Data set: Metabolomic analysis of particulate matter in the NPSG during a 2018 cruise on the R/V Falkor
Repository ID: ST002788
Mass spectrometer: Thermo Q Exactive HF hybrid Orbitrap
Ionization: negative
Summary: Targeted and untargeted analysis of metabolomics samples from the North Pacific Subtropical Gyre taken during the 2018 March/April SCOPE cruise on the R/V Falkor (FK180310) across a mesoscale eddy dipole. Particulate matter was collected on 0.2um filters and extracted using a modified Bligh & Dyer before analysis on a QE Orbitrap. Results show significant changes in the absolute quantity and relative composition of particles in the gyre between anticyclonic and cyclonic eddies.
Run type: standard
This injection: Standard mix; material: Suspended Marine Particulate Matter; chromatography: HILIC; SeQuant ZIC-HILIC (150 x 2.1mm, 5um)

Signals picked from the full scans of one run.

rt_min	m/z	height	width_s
20.99	99.044	8.3e4	16
20.99	226.073	8.1e4	6
21.02	161.082	1.5e5	22
21.02	101.034	1.4e5	13
21.02	200.094	1.4e5	10
21.02	210.078	1.4e5	27
21.02	147.030	1.3e5	11
21.02	203.093	1.3e5	7
21.02	177.041	1.2e5	9
21.02	164.082	1.1e5	9
21.02	185.082	1.1e5	18
21.02	112.039	1.1e5	15
21.03	90.009	4.8e5	6
21.03	119.024	3.8e5	7
21.03	173.046	3.2e5	7
21.03	164.046	2.8e5	14
21.03	150.030	2.7e5	8
21.03	216.089	2.6e5	8
21.03	144.056	2.5e5	9
21.03	135.055	2.0e5	8
21.03	119.060	1.5e5	19
21.03	151.050	1.5e5	36
21.03	158.046	1.4e5	9
21.03	115.029	1.3e5	5
21.03	199.062	1.3e5	7
21.03	146.054	1.3e5	12
21.03	191.093	1.2e5	15
21.03	230.104	1.1e5	6
21.03	204.089	1.1e5	16
21.03	155.035	1.0e5	5
21.03	232.084	9.1e4	11
21.03	257.948	8.7e4	14
21.03	128.034	7.5e4	11
21.03	211.074	7.4e4	6
21.03	258.944	7.0e4	7
21.05	60.869	5.2e5	7
21.05	230.967	1.4e5	10
21.05	107.037	1.3e5	23
21.05	96.969	8.3e4	5
21.06	140.046	3.0e5	6
21.06	94.004	2.9e5	5
21.06	120.019	2.6e5	7
21.06	178.062	2.1e5	10
21.06	188.057	1.7e5	9
21.06	135.067	1.5e5	16
21.06	200.057	1.3e5	9
21.06	162.030	1.1e5	18
21.06	151.062	1.1e5	37
21.06	135.019	1.0e5	11
21.06	174.078	9.0e4	8
21.06	169.051	9.0e4	8
21.06	155.045	8.8e4	6
21.06	162.078	8.4e4	10
21.08	208.949	1.1e5	12
21.10	173.082	2.1e5	15
21.10	108.038	1.3e5	9
21.10	72.008	1.1e5	9
21.10	96.911	7.5e4	7
21.10	215.093	6.1e4	5
21.11	154.061	1.4e5	14
21.11	95.979	9.4e4	6
21.14	61.027	2.6e5	22
21.14	214.933	1.2e5	15
21.17	134.960	1.2e5	25
21.17	85.028	8.8e4	10
21.19	117.003	8.5e4	6
21.20	200.058	8.6e4	6
21.22	61.010	1.6e5	13
21.22	134.985	8.0e4	11
21.23	227.328	1.9e5	9
21.23	157.015	1.6e5	28
21.23	80.916	1.3e5	14
21.25	165.077	1.5e5	56
21.26	94.003	1.6e5	8
21.26	61.004	1.5e5	17
21.26	120.019	1.2e5	5
21.26	98.035	1.2e5	7
21.28	138.066	3.8e5	5
21.28	134.071	1.9e5	19
21.28	188.057	1.7e5	10
21.28	151.062	1.5e5	6
21.28	108.038	1.4e5	21
21.28	166.054	7.9e4	14
21.31	210.059	7.0e4	8
21.31	203.057	6.2e4	6
21.35	60.957	3.0e5	55
21.35	213.073	9.4e4	16
21.37	149.962	2.1e5	21
21.37	208.949	1.2e5	16
21.38	60.967	5.2e5	12
21.38	84.027	1.3e5	6
21.38	101.034	1.1e5	15
21.38	146.024	9.1e4	12
21.40	174.940	1.5e5	89
21.40	136.978	1.3e5	55
21.41	76.003	1.5e5	12
21.41	60.974	1.5e5	9
21.43	193.973	8.5e4	10
21.43	183.067	8.2e4	9
21.44	230.967	1.1e5	12
21.44	272.925	8.7e4	5
21.46	227.325	1.9e5	49
21.46	174.078	1.5e5	9
21.46	228.089	1.5e5	13
21.46	201.078	1.4e5	13
21.46	156.056	1.2e5	9
21.46	95.979	1.1e5	8
21.46	210.078	9.7e4	9
21.46	119.060	8.8e4	10
21.46	94.913	8.2e4	10
21.46	200.094	6.6e4	10
21.49	165.077	1.4e5	12
21.49	76.997	1.1e5	8
21.49	133.059	9.5e4	7
21.49	102.027	6.9e4	7
21.50	184.062	9.1e4	10
21.54	98.035	5.4e5	5
21.54	112.039	3.7e5	8
21.54	85.040	2.6e5	7
21.54	101.034	2.3e5	6
21.54	108.056	2.2e5	7
21.54	135.055	2.1e5	14
21.54	96.056	1.9e5	6
21.54	94.040	1.8e5	3
21.54	180.077	8.2e4	9
21.54	117.045	7.1e4	6
21.55	80.916	3.5e5	4
